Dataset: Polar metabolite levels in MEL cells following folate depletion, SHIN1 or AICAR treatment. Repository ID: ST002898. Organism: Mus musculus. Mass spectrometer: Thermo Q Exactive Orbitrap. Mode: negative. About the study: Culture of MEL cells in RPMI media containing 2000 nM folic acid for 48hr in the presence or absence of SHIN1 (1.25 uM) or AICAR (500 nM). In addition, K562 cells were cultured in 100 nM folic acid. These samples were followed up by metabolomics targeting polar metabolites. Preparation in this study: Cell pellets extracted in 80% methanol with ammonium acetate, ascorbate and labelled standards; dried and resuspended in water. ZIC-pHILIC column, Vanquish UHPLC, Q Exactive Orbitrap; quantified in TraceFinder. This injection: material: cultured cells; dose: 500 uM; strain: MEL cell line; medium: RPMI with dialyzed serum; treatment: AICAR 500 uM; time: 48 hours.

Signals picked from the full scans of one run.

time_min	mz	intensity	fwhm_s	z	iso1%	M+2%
9.11	351.074	7.0e5	14	-	-	-
9.11	334.046	4.6e5	11	-	-	-
9.11	161.045	4.4e5	34	-	-	-
9.11	135.037	3.4e5	25	-	-	-
9.11	293.049	3.3e5	9	-	-	-
9.11	293.032	3.2e5	23	-	-	-
9.11	494.095	3.1e5	11	-	-	-
9.11	289.037	3.1e5	20	-	-	-
9.11	306.052	2.5e5	7	-	-	-
9.11	322.058	2.2e5	14	-	-	-
9.11	317.015	2.1e5	14	-	-	-
9.11	320.031	2.0e5	9	-	-	-
9.11	336.046	1.9e5	16	-	-	-
9.11	367.069	1.9e5	18	-	-	-
9.11	352.069	1.8e5	20	-	-	-
9.11	419.066	1.7e5	9	-	-	-
9.11	349.089	1.7e5	16	-	-	-
9.11	157.012	1.6e5	9	-	-	-
9.11	171.041	1.6e5	16	-	-	-
9.11	135.022	1.6e5	7	-	-	-
9.11	103.999	1.5e5	34	-	-	-
9.11	317.062	1.4e5	11	-	-	-
9.11	766.111	1.3e5	14	-	-	-
9.11	336.074	1.2e5	9	-	-	-
9.11	321.063	9.8e4	11	-	-	-
9.11	238.007	9.4e4	14	-	-	-
9.11	228.993	8.3e4	14	-	-	-
9.11	182.993	7.9e4	11	-	-	-
9.11	287.051	7.9e4	14	-	-	-
9.11	231.014	7.6e4	11	-	-	-
9.11	249.061	7.6e4	18	-	-	-
9.11	127.040	7.5e4	11	-	-	-
9.11	141.019	7.1e4	20	-	-	-
9.14	318.046	6.6e5	9	-	-	-
9.14	288.035	6.4e5	14	-	-	-
9.14	203.019	3.9e5	14	-	-	-
9.14	289.056	3.4e5	14	-	-	-
9.14	207.002	2.5e5	11	-	-	-
9.14	235.057	2.0e5	14	-	-	-
9.14	377.073	1.6e5	16	-	-	-
9.14	371.046	1.5e5	14	-	-	-
9.14	379.069	1.4e5	16	-	-	-
9.14	302.051	1.4e5	32	-	-	-
9.14	316.980	1.4e5	9	-	-	-
9.14	335.061	1.2e5	16	-	-	-
9.14	435.059	8.8e4	14	-	-	-
9.14	379.033	8.1e4	9	-	-	-
9.14	331.078	7.9e4	14	-	-	-
9.14	518.136	7.5e4	10	1	28	-
9.14	270.025	7.2e4	9	-	-	-
9.14	376.051	7.2e4	14	-	-	-
9.14	99.020	7.2e4	9	-	-	-
9.18	318.076	5.7e5	18	1	33	-
9.18	245.030	5.0e5	23	-	-	-
9.18	130.998	4.7e5	36	-	-	-
9.18	435.078	3.4e5	18	-	-	-
9.18	274.020	2.5e5	14	-	-	-
9.18	353.071	2.4e5	11	-	-	-
9.18	205.035	2.4e5	16	-	-	-
9.18	487.084	1.9e5	14	-	-	-
9.18	325.125	1.8e5	9	-	-	-
9.18	289.067	1.7e5	16	-	-	-
9.18	246.061	1.6e5	11	-	-	-
9.18	288.072	1.6e5	29	-	-	-
9.18	319.087	1.6e5	16	-	-	-
9.18	396.078	1.4e5	16	-	-	-
9.18	260.012	1.2e5	23	-	-	-
9.18	303.035	1.2e5	14	-	-	-
9.18	158.534	1.1e5	18	-	-	-
9.18	462.105	9.7e4	9	-	-	-
9.18	277.056	7.7e4	18	-	-	-
9.18	149.009	7.4e4	25	-	-	-
9.18	139.015	7.1e4	11	-	-	-
9.22	291.035	9.0e5	25	-	-	-
9.22	168.043	6.0e5	14	-	-	-
9.22	199.036	5.6e5	16	-	-	-
9.22	277.037	3.4e5	20	-	-	-
9.22	145.066	3.2e5	11	-	-	-
9.22	250.056	3.1e5	9	-	-	-
9.22	349.058	2.3e5	18	-	-	-
9.22	241.082	1.8e5	18	-	-	-
9.22	188.020	1.7e5	20	-	-	-
9.22	339.057	1.6e5	20	-	-	-
9.22	266.088	1.3e5	25	-	-	-
9.22	363.074	1.3e5	9	-	-	-
9.22	333.046	1.2e5	14	-	-	-
9.22	126.019	1.2e5	39	-	-	-
9.22	362.072	1.1e5	11	-	-	-
9.22	321.045	1.1e5	14	-	-	-
9.22	362.053	1.1e5	11	-	-	-
9.22	231.098	1.0e5	14	-	-	-
9.22	183.017	9.4e4	11	-	-	-
9.22	230.030	8.3e4	11	-	-	-
9.22	135.971	7.5e4	20	-	-	-
9.22	363.057	7.2e4	11	-	-	-
9.22	303.081	7.1e4	9	-	-	-
9.26	165.019	8.2e5	14	-	-	-
9.26	313.112	6.5e5	9	-	-	-
9.26	146.059	5.1e5	11	-	-	-
9.26	121.029	2.7e5	23	-	-	-
9.26	189.004	2.1e5	20	-	-	-
9.26	212.020	1.8e5	14	-	-	-
9.26	194.009	1.6e5	9	-	-	-
9.26	151.999	1.5e5	11	-	-	-
9.26	357.027	1.4e5	11	-	-	-
9.26	307.030	1.3e5	18	-	-	-
9.26	263.040	1.3e5	32	-	-	-
9.26	272.041	1.2e5	11	-	-	-
9.26	101.072	1.1e5	9	-	-	-
9.26	313.077	1.1e5	11	-	-	-
9.26	336.057	1.1e5	11	-	-	-
9.26	116.959	9.6e4	14	-	-	-
9.26	198.954	8.4e4	14	-	-	-
9.26	82.030	8.2e4	18	-	-	-
9.30	367.051	9.4e5	14	1	15	-
9.30	124.007	8.9e5	14	-	-	-
9.30	217.046	7.1e5	11	-	-	-
9.30	311.061	6.2e5	11	1	9	-
9.30	337.041	5.9e5	14	-	-	-
9.30	808.173	4.3e5	9	-	-	-
9.30	218.067	4.2e5	11	-	-	-
9.30	375.037	4.0e5	21	-	-	-
9.30	109.040	3.2e5	11	-	-	-
9.30	125.035	2.8e5	18	-	-	-
9.30	343.076	2.5e5	9	-	-	-
9.30	364.052	2.2e5	11	-	-	-
9.30	344.062	2.0e5	25	-	-	-
9.30	204.015	2.0e5	27	-	-	-
9.30	345.027	1.8e5	9	-	-	-
9.30	409.098	1.7e5	23	-	-	-
9.30	355.051	1.7e5	11	-	-	-
9.30	264.072	1.6e5	14	-	-	-
9.30	365.035	1.6e5	11	-	-	-
9.30	195.051	1.5e5	9	-	-	-
9.30	247.093	1.4e5	11	-	-	-
9.30	145.108	1.0e5	9	-	-	-
9.30	168.030	7.6e4	14	-	-	-
9.33	121.040	6.3e5	23	-	-	-
9.33	73.569	2.2e5	11	-	-	-
9.33	385.062	2.2e5	14	-	-	-
9.33	325.041	1.8e5	11	-	-	-
9.33	73.568	1.8e5	14	-	-	-
9.33	300.039	8.5e4	9	-	-	-
9.33	684.087	8.4e4	9	-	-	-
9.37	838.138	1.1e6	11	1	32	-
9.37	231.062	8.8e5	21	-	-	-
9.37	373.038	5.5e5	9	1	32	-
9.37	153.028	5.2e5	11	-	-	-
9.37	341.109	4.3e5	14	-	-	-
9.37	132.043	1.7e5	11	-	-	-
9.37	95.025	1.5e5	14	-	-	-
9.41	190.035	7.9e5	16	-	-	-
9.41	384.018	7.3e5	11	-	-	-
9.41	197.006	5.3e5	14	-	-	-
9.41	201.021	4.4e5	16	-	-	-
9.41	361.021	3.9e5	18	-	-	-
9.41	849.117	3.8e5	11	-	-	-
9.41	132.030	2.9e5	16	-	-	-
9.41	329.060	2.6e5	11	-	-	-
9.41	200.025	1.5e5	11	-	-	-
9.41	100.040	1.0e5	21	-	-	-
9.41	232.046	7.6e4	9	-	-	-
9.45	186.012	1.1e6	18	-	-	-
9.45	187.001	9.2e5	9	-	-	-
9.45	278.998	8.9e5	16	-	-	-
9.45	358.046	7.6e5	16	-	-	-
9.45	118.051	6.6e5	14	-	-	-
9.45	127.003	5.7e5	9	-	-	-
9.45	332.062	4.3e5	21	-	-	-
9.45	185.989	2.8e5	16	-	-	-
9.45	112.988	2.8e5	16	-	-	-
9.45	253.002	2.5e5	16	-	-	-
9.45	174.962	2.2e5	16	-	-	-
9.45	175.085	2.1e5	14	-	-	-
9.45	114.014	2.1e5	16	-	-	-
9.45	391.032	1.7e5	14	-	-	-
9.45	175.046	1.6e5	9	-	-	-
9.49	114.015	8.7e5	9	-	-	-
9.49	116.024	7.2e5	14	-	-	-
9.49	175.034	7.2e5	14	-	-	-
9.49	370.022	6.7e5	11	-	-	-
9.49	134.045	5.9e5	14	-	-	-
9.49	292.067	5.5e5	14	-	-	-
9.49	603.991	4.1e5	11	-	-	-
9.49	84.009	3.5e5	34	-	-	-
9.49	283.057	3.2e5	14	-	-	-
9.49	278.002	2.7e5	14	-	-	-
9.49	142.010	2.7e5	14	-	-	-
9.49	378.067	2.6e5	36	-	-	-
9.49	410.972	2.2e5	14	-	-	-
9.49	383.010	2.1e5	11	-	-	-
9.49	113.987	2.0e5	14	-	-	-
9.49	114.052	1.9e5	11	-	-	-
9.49	318.063	1.9e5	9	-	-	-
9.49	466.010	1.8e5	9	-	-	-
9.49	393.048	1.6e5	18	-	-	-
9.49	369.026	1.5e5	9	-	-	-
9.49	418.092	1.3e5	14	-	-	-
9.49	115.999	1.1e5	23	-	-	-
9.49	360.026	1.0e5	18	-	-	-
